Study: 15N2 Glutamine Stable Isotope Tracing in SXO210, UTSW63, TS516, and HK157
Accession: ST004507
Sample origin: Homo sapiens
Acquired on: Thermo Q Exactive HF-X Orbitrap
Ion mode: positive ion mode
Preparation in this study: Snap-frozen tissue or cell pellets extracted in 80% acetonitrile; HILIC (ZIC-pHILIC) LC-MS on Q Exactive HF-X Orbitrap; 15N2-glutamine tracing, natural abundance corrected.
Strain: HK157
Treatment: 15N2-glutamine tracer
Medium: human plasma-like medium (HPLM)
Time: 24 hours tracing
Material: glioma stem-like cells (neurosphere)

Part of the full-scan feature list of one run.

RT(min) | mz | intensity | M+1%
13.97 | 536.858 | 4.3e4 | -
13.97 | 228.231 | 3.9e4 | -
13.97 | 195.122 | 3.7e4 | -
13.97 | 112.075 | 3.2e4 | -
13.97 | 129.102 | 2.8e4 | -
13.97 | 299.923 | 2.5e4 | -
13.97 | 167.110 | 2.3e4 | -
13.97 | 386.152 | 2.1e4 | -
13.99 | 572.826 | 6.2e4 | -
13.99 | 120.047 | 6.0e4 | -
13.99 | 237.115 | 5.1e4 | -
13.99 | 674.761 | 2.9e4 | -
13.99 | 122.088 | 2.6e4 | -
13.99 | 392.909 | 2.4e4 | -
13.99 | 356.069 | 2.2e4 | -
14.01 | 332.047 | 4.1e4 | -
14.01 | 365.104 | 3.6e4 | -
14.01 | 222.087 | 2.9e4 | -
14.01 | 186.039 | 2.8e4 | -
14.01 | 354.954 | 2.2e4 | -
14.03 | 138.058 | 8.5e4 | -
14.03 | 357.980 | 5.8e4 | -
14.03 | 299.943 | 3.7e4 | -
14.03 | 214.983 | 3.0e4 | -
14.03 | 139.050 | 2.8e4 | -
14.03 | 466.139 | 2.8e4 | -
14.03 | 178.986 | 2.7e4 | -
14.05 | 307.017 | 4.4e4 | -
14.05 | 118.068 | 3.9e4 | -
14.05 | 395.944 | 3.2e4 | -
14.05 | 294.917 | 2.7e4 | -
14.05 | 194.997 | 2.3e4 | -
14.05 | 123.079 | 2.2e4 | -
14.07 | 237.993 | 3.7e4 | -
14.07 | 412.887 | 3.5e4 | -
14.07 | 120.023 | 3.4e4 | -
14.07 | 268.132 | 3.3e4 | -
14.07 | 215.027 | 3.1e4 | -
14.07 | 134.081 | 2.6e4 | -
14.07 | 115.050 | 2.5e4 | -
14.07 | 606.367 | 2.3e4 | -
14.09 | 122.056 | 7.0e4 | -
14.09 | 331.944 | 3.9e4 | -
14.09 | 676.797 | 3.5e4 | -
14.11 | 222.984 | 4.4e4 | -
14.11 | 394.874 | 4.4e4 | -
14.11 | 221.071 | 2.9e4 | -
14.13 | 129.065 | 4.8e4 | -
14.13 | 318.933 | 3.1e4 | -
14.13 | 826.713 | 3.1e4 | -
14.13 | 107.085 | 2.3e4 | -
14.13 | 108.044 | 2.1e4 | -
14.15 | 454.814 | 1.0e5 | -
14.15 | 193.001 | 5.7e4 | -
14.15 | 477.872 | 4.4e4 | -
14.15 | 219.026 | 3.7e4 | -
14.15 | 240.094 | 3.5e4 | -
14.15 | 180.903 | 3.1e4 | -
14.15 | 150.026 | 3.1e4 | -
14.15 | 453.870 | 2.2e4 | -
14.15 | 355.010 | 2.2e4 | -
14.15 | 373.945 | 2.1e4 | -
14.17 | 367.910 | 1.0e5 | -
14.17 | 552.832 | 4.3e4 | -
14.17 | 473.900 | 3.6e4 | -
14.17 | 432.886 | 3.6e4 | -
14.17 | 328.160 | 3.1e4 | -
14.17 | 300.860 | 2.7e4 | -
14.17 | 82.026 | 2.6e4 | -
14.19 | 390.876 | 3.1e5 | -
14.19 | 144.023 | 1.9e5 | -
14.19 | 223.063 | 1.6e5 | -
14.19 | 227.060 | 1.5e5 | -
14.19 | 299.977 | 1.0e5 | -
14.19 | 163.018 | 6.8e4 | -
14.19 | 170.096 | 6.6e4 | -
14.19 | 375.008 | 5.2e4 | -
14.19 | 341.017 | 4.3e4 | -
14.19 | 454.876 | 3.7e4 | -
14.19 | 251.054 | 3.5e4 | -
14.19 | 195.087 | 3.3e4 | -
14.19 | 296.101 | 3.2e4 | -
14.19 | 163.037 | 3.0e4 | -
14.19 | 360.027 | 2.6e4 | -
14.19 | 312.943 | 2.2e4 | -
14.21 | 315.969 | 9.8e4 | -
14.21 | 125.071 | 5.5e4 | -
14.21 | 365.104 | 3.9e4 | -
14.21 | 810.741 | 3.8e4 | -
14.21 | 297.081 | 3.7e4 | -
14.21 | 313.112 | 2.9e4 | -
14.21 | 422.863 | 2.8e4 | -
14.21 | 263.027 | 2.6e4 | -
14.21 | 118.065 | 2.6e4 | -
14.21 | 297.099 | 2.3e4 | -
14.21 | 128.082 | 2.3e4 | -
14.23 | 197.016 | 4.7e4 | -
14.23 | 145.008 | 4.4e4 | -
14.23 | 109.076 | 4.0e4 | -
14.23 | 88.021 | 3.3e4 | -
14.23 | 98.060 | 3.1e4 | -
14.23 | 553.831 | 2.8e4 | -
14.23 | 419.314 | 2.8e4 | -
14.23 | 276.907 | 2.3e4 | -
14.25 | 334.960 | 8.5e4 | -
14.25 | 359.027 | 6.7e4 | -
14.25 | 372.100 | 5.1e4 | -
14.25 | 240.995 | 4.0e4 | -
14.25 | 178.035 | 2.7e4 | -
14.27 | 240.011 | 2.7e5 | -
14.27 | 205.047 | 1.3e5 | -
14.27 | 203.052 | 1.3e5 | -
14.27 | 353.954 | 1.1e5 | -
14.27 | 392.873 | 6.6e4 | -
14.27 | 159.112 | 2.8e4 | -
14.27 | 177.087 | 2.7e4 | -
14.27 | 148.060 | 2.4e4 | -
14.29 | 293.003 | 7.4e4 | -
14.29 | 90.074 | 5.1e4 | -
14.29 | 186.038 | 4.2e4 | -
14.29 | 122.088 | 3.2e4 | -
14.29 | 164.091 | 3.0e4 | -
14.29 | 252.048 | 2.9e4 | -
14.29 | 117.066 | 2.7e4 | -
14.31 | 91.054 | 2.3e5 | -
14.31 | 179.060 | 1.6e5 | -
14.31 | 355.069 | 9.4e4 | -
14.31 | 225.042 | 8.6e4 | -
14.31 | 293.933 | 7.2e4 | -
14.31 | 265.007 | 4.9e4 | -
14.31 | 316.954 | 3.9e4 | -
14.31 | 454.856 | 3.4e4 | -
14.31 | 786.781 | 2.8e4 | -
14.31 | 398.849 | 2.6e4 | -
14.31 | 438.883 | 2.4e4 | -
14.31 | 187.029 | 2.3e4 | -
14.31 | 176.091 | 2.2e4 | -
14.32 | 161.050 | 1.4e5 | -
14.32 | 352.920 | 9.8e4 | -
14.32 | 296.925 | 7.7e4 | -
14.32 | 376.899 | 5.8e4 | -
14.32 | 158.153 | 4.6e4 | -
14.32 | 143.106 | 2.9e4 | -
14.32 | 356.891 | 2.7e4 | -
14.32 | 497.921 | 2.3e4 | -
14.34 | 371.100 | 2.0e5 | -
14.34 | 298.993 | 1.2e5 | -
14.34 | 122.084 | 7.3e4 | -
14.34 | 186.039 | 4.1e4 | -
14.34 | 186.081 | 3.3e4 | -
14.34 | 193.133 | 3.2e4 | -
14.34 | 338.935 | 2.5e4 | -
14.36 | 187.037 | 1.6e5 | -
14.36 | 315.079 | 9.7e4 | -
14.36 | 102.055 | 7.9e4 | -
14.36 | 97.039 | 7.0e4 | -
14.36 | 180.044 | 5.9e4 | -
14.36 | 376.837 | 4.8e4 | -
14.36 | 432.084 | 4.5e4 | -
14.36 | 690.793 | 4.3e4 | -
14.36 | 125.107 | 3.5e4 | -
14.36 | 290.268 | 3.1e4 | -
14.36 | 144.982 | 3.0e4 | -
14.36 | 83.061 | 3.0e4 | -
14.36 | 141.065 | 2.8e4 | -
14.36 | 241.091 | 2.1e4 | -
14.38 | 137.132 | 1.5e5 | -
14.38 | 402.178 | 1.5e5 | -
14.38 | 203.060 | 1.1e5 | -
14.38 | 293.987 | 9.1e4 | -
14.38 | 652.840 | 3.9e4 | -
14.38 | 207.158 | 3.3e4 | -
14.38 | 317.004 | 3.3e4 | -
14.38 | 110.060 | 3.1e4 | -
14.38 | 234.917 | 3.0e4 | -
14.38 | 674.761 | 2.9e4 | -
14.38 | 337.941 | 2.6e4 | -
14.38 | 200.102 | 2.1e4 | -
14.40 | 224.842 | 6.7e4 | -
14.40 | 281.050 | 2.9e4 | -
14.40 | 185.987 | 2.8e4 | -
14.40 | 449.112 | 2.6e4 | -
14.40 | 147.076 | 2.1e4 | -
14.42 | 258.021 | 1.0e5 | -
14.42 | 226.179 | 4.7e4 | -
14.42 | 421.172 | 4.4e4 | -
14.42 | 194.102 | 4.3e4 | -
14.42 | 97.076 | 3.9e4 | -
14.42 | 200.893 | 3.5e4 | -
14.42 | 166.086 | 2.9e4 | -
14.44 | 81.070 | 2.0e5 | -
14.44 | 409.920 | 1.0e5 | -
14.44 | 385.152 | 9.3e4 | 25
14.44 | 369.121 | 8.8e4 | -
14.44 | 352.935 | 5.0e4 | -
14.44 | 314.146 | 3.3e4 | -
14.44 | 156.980 | 3.0e4 | -
14.44 | 390.981 | 2.5e4 | -
14.46 | 275.977 | 2.2e5 | -
14.46 | 264.011 | 1.3e5 | -
14.46 | 100.075 | 7.0e4 | -
14.46 | 119.081 | 5.9e4 | -
14.46 | 144.065 | 5.5e4 | -
14.46 | 300.961 | 3.6e4 | -
14.46 | 206.066 | 3.1e4 | -
14.46 | 171.132 | 3.1e4 | -
14.46 | 365.206 | 3.0e4 | -
14.46 | 115.086 | 3.0e4 | -
14.46 | 85.028 | 2.7e4 | -
14.46 | 120.023 | 2.3e4 | -
14.46 | 294.876 | 2.3e4 | -
14.46 | 239.148 | 2.2e4 | -
14.48 | 95.060 | 3.3e5 | -
14.48 | 166.107 | 2.4e5 | -
14.48 | 198.000 | 2.3e5 | -
14.48 | 160.901 | 2.3e5 | -
14.48 | 430.087 | 1.7e5 | -
14.48 | 136.061 | 1.6e5 | -
14.48 | 74.060 | 8.3e4 | -
14.48 | 185.050 | 7.7e4 | -
14.48 | 216.011 | 7.5e4 | -
14.48 | 554.814 | 6.9e4 | -
14.48 | 200.058 | 5.0e4 | -
14.48 | 373.954 | 3.1e4 | -
14.48 | 89.086 | 2.4e4 | -
14.50 | 75.055 | 2.7e5 | -
14.50 | 351.936 | 1.9e5 | -
14.50 | 257.037 | 1.2e5 | -
14.50 | 143.039 | 8.8e4 | -
14.50 | 122.106 | 6.5e4 | -
14.50 | 180.086 | 3.8e4 | -
14.50 | 313.112 | 3.5e4 | -
14.50 | 263.081 | 3.1e4 | -
14.50 | 105.042 | 3.0e4 | -
14.50 | 160.096 | 2.9e4 | -
14.50 | 186.081 | 2.8e4 | -
14.50 | 195.122 | 2.7e4 | -
14.50 | 297.099 | 2.6e4 | -
14.50 | 545.997 | 2.1e4 | -
14.77 | 73.047 | 3.5e4 | -
14.81 | 149.044 | 1.7e5 | -
14.85 | 73.065 | 2.8e4 | -
14.88 | 139.111 | 1.7e5 | -
14.90 | 149.044 | 2.4e5 | -
14.90 | 73.047 | 5.0e4 | -
14.92 | 132.076 | 8.5e4 | -
14.92 | 148.060 | 2.4e4 | -
14.96 | 73.047 | 8.3e4 | -
14.98 | 84.081 | 1.6e5 | -
14.98 | 224.841 | 2.8e4 | -
15.02 | 184.073 | 2.4e4 | -
15.04 | 114.073 | 2.9e5 | -
15.06 | 124.087 | 2.1e5 | -
15.06 | 162.034 | 8.4e4 | -
15.06 | 123.079 | 3.6e4 | -
15.08 | 221.079 | 5.0e4 | -
15.10 | 209.011 | 1.6e5 | -
15.18 | 98.071 | 7.8e4 | -
15.20 | 81.045 | 2.8e5 | -
15.20 | 124.087 | 1.7e5 | -
15.20 | 371.235 | 2.2e4 | -
15.22 | 282.054 | 3.6e4 | -
15.22 | 239.103 | 2.1e4 | -
15.25 | 285.009 | 6.6e4 | -
15.25 | 388.152 | 2.5e4 | -
15.25 | 256.121 | 2.5e4 | -
15.25 | 151.024 | 2.3e4 | -
15.27 | 95.060 | 3.1e4 | -
15.27 | 390.123 | 2.1e4 | -
15.29 | 283.047 | 8.5e4 | -
15.29 | 115.073 | 2.6e4 | -
15.29 | 300.861 | 2.2e4 | -
15.31 | 221.088 | 1.4e5 | -
15.31 | 224.084 | 4.3e4 | -
15.31 | 251.094 | 2.2e4 | -
15.33 | 268.977 | 3.3e4 | -
15.33 | 112.050 | 2.6e4 | -
15.33 | 191.038 | 2.2e4 | -
15.35 | 295.113 | 5.3e4 | -
15.35 | 115.036 | 4.1e4 | -
15.35 | 221.065 | 2.9e4 | -
15.37 | 329.159 | 1.0e5 | -
15.37 | 375.094 | 7.1e4 | -
15.37 | 240.011 | 2.1e4 | -
15.39 | 73.047 | 1.7e5 | -
15.39 | 358.065 | 7.9e4 | -
15.39 | 163.029 | 3.2e4 | -
15.39 | 189.091 | 2.7e4 | -
15.41 | 314.112 | 6.5e4 | -
15.41 | 359.063 | 3.9e4 | -
15.43 | 266.998 | 7.2e4 | -
15.43 | 206.102 | 5.0e4 | -
15.43 | 102.055 | 4.2e4 | -
15.43 | 221.103 | 3.2e4 | -
15.43 | 77.627 | 2.3e4 | -
15.45 | 205.028 | 2.7e5 | -
15.45 | 164.092 | 1.5e5 | -
15.45 | 221.144 | 8.9e4 | -
15.45 | 73.047 | 8.7e4 | -
15.45 | 121.065 | 7.2e4 | -
15.45 | 129.091 | 4.4e4 | -
15.45 | 371.232 | 4.4e4 | -
15.45 | 155.106 | 3.5e4 | -
15.45 | 114.066 | 3.0e4 | -
15.45 | 97.028 | 2.7e4 | -
15.47 | 198.097 | 2.1e5 | -
15.47 | 241.091 | 2.0e5 | -
15.47 | 224.062 | 1.9e5 | -
15.47 | 312.132 | 1.7e5 | -
15.47 | 388.126 | 1.4e5 | 35
15.47 | 101.059 | 1.1e5 | -
15.47 | 210.011 | 1.0e5 | -
15.47 | 153.127 | 8.7e4 | -
15.47 | 83.060 | 7.8e4 | -
15.47 | 121.007 | 7.1e4 | -
15.47 | 187.029 | 6.9e4 | -
15.47 | 238.110 | 6.2e4 | -
15.47 | 210.133 | 5.9e4 | -
15.47 | 157.122 | 4.4e4 | -
15.47 | 148.065 | 4.2e4 | -
15.47 | 389.146 | 3.6e4 | -
15.47 | 92.774 | 2.9e4 | -
15.49 | 240.094 | 3.4e5 | -
15.49 | 95.085 | 2.9e5 | 9
15.49 | 147.065 | 2.9e5 | -
15.49 | 88.075 | 2.6e5 | -
15.49 | 74.060 | 2.0e5 | -
15.49 | 282.049 | 2.0e5 | -
15.49 | 227.021 | 1.7e5 | -
15.49 | 237.115 | 1.7e5 | -
15.49 | 283.047 | 1.6e5 | -
15.49 | 224.841 | 1.5e5 | -
15.49 | 121.101 | 1.4e5 | -
15.49 | 136.021 | 1.3e5 | -
15.49 | 240.097 | 1.3e5 | -
15.49 | 79.054 | 1.2e5 | -
15.49 | 109.101 | 1.1e5 | -
15.49 | 90.073 | 9.7e4 | -
15.49 | 118.068 | 8.6e4 | -
15.49 | 132.084 | 8.5e4 | -
15.49 | 133.085 | 8.5e4 | -
15.49 | 171.112 | 7.7e4 | -
15.49 | 98.975 | 7.0e4 | -
15.49 | 256.933 | 6.7e4 | -
15.49 | 85.065 | 6.4e4 | -
15.49 | 211.008 | 5.2e4 | -
15.49 | 406.172 | 5.1e4 | -
15.49 | 353.026 | 5.0e4 | -
15.49 | 125.096 | 5.0e4 | -
15.49 | 144.065 | 4.9e4 | -
15.49 | 98.071 | 4.6e4 | -
15.49 | 343.014 | 4.6e4 | -
15.49 | 301.058 | 4.5e4 | -
15.49 | 150.026 | 4.5e4 | -
15.49 | 373.114 | 4.5e4 | -
15.49 | 238.115 | 3.8e4 | -
15.49 | 251.054 | 3.6e4 | -
15.49 | 180.974 | 3.5e4 | -
15.49 | 99.080 | 3.5e4 | -
15.49 | 438.840 | 3.3e4 | -
15.49 | 73.774 | 3.0e4 | -
15.49 | 192.980 | 2.6e4 | -
15.50 | 226.042 | 2.8e5 | 13
15.50 | 208.031 | 2.5e5 | -
15.50 | 297.081 | 2.2e5 | -
15.50 | 73.065 | 2.1e5 | -
15.50 | 143.106 | 2.0e5 | -
15.50 | 204.055 | 1.5e5 | -
15.50 | 465.141 | 1.4e5 | 48
15.50 | 311.944 | 1.3e5 | -
15.50 | 198.984 | 1.0e5 | -
15.50 | 93.070 | 9.6e4 | -
15.50 | 160.901 | 7.4e4 | -
15.50 | 315.109 | 6.9e4 | -
15.50 | 350.884 | 6.5e4 | -
15.50 | 127.075 | 6.4e4 | -
15.50 | 276.907 | 6.1e4 | -
15.50 | 171.137 | 6.1e4 | -
15.50 | 80.049 | 5.9e4 | -
15.50 | 300.860 | 4.7e4 | -
15.50 | 454.814 | 4.2e4 | -
15.50 | 100.039 | 4.2e4 | -
15.50 | 228.021 | 3.3e4 | -
15.50 | 187.126 | 3.3e4 | -
15.50 | 77.582 | 3.2e4 | -
15.52 | 120.023 | 2.3e5 | -
15.52 | 275.977 | 1.2e5 | -
15.52 | 330.157 | 8.7e4 | -
15.52 | 85.028 | 8.3e4 | -
15.52 | 73.065 | 7.7e4 | -
15.52 | 300.060 | 7.6e4 | -
15.52 | 214.090 | 7.3e4 | -
15.52 | 83.049 | 7.0e4 | -
15.52 | 231.062 | 7.0e4 | -
15.52 | 107.085 | 6.8e4 | -
15.52 | 262.110 | 6.4e4 | -
15.52 | 215.015 | 6.0e4 | -
15.52 | 258.951 | 5.2e4 | -
15.52 | 199.180 | 4.9e4 | -
15.52 | 77.570 | 3.3e4 | -
